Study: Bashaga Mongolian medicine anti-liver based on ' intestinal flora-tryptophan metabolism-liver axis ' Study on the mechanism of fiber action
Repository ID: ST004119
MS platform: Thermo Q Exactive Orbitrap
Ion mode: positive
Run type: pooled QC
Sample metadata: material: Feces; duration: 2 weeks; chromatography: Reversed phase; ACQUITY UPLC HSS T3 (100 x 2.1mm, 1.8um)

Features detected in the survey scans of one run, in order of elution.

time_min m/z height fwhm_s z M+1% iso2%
1.92 177.9800 2.3e5 48 - - -
1.92 143.9972 2.0e5 37 - - -
1.92 257.2477 1.8e5 35 - - -
1.92 201.9724 1.8e5 37 - - -
1.92 161.0963 1.6e5 46 - - -
1.96 200.9727 2.0e6 43 1 7 -
1.96 118.9431 1.4e6 30 - - -
1.96 161.9699 1.2e6 54 - - -
1.96 157.9741 1.1e6 56 - - -
1.96 136.9534 6.6e5 30 - - -
1.96 276.8970 6.6e5 30 - - -
1.96 107.9510 6.4e5 48 - - -
1.96 264.8732 6.1e5 28 - - -
1.96 145.9547 4.8e5 64 - - -
1.96 182.9622 4.4e5 58 - - -
1.96 172.1083 3.9e5 15 - - -
1.96 140.9960 3.4e5 52 - - -
1.96 141.9647 3.1e5 48 - - -
1.96 172.0607 3.0e5 37 - - -
1.96 140.0821 2.9e5 11 - - -
1.96 186.9812 2.6e5 52 - - -
1.96 114.9567 2.4e5 48 - - -
1.96 246.8626 2.4e5 26 - - -
1.96 402.1975 2.0e5 17 - - -
1.96 248.9013 1.7e5 26 - - -
1.96 118.0909 1.6e5 11 - - -
1.96 118.1231 1.5e5 15 - - -
1.96 205.1186 1.5e5 9 - - -
1.96 233.0636 1.5e5 11 - - -
1.96 236.8782 1.4e5 22 - - -
1.96 178.9601 1.4e5 24 - - -
1.96 281.8760 1.4e5 20 - - -
1.99 219.0979 6.1e5 15 - - -
1.99 218.0114 5.6e5 15 - - -
1.99 188.1033 4.4e5 11 - - -
1.99 205.0863 3.8e5 50 - - -
1.99 125.9614 3.5e5 35 - - -
1.99 379.1216 2.5e5 24 - - -
1.99 425.0383 2.5e5 39 - - -
1.99 153.9562 2.4e5 22 - - -
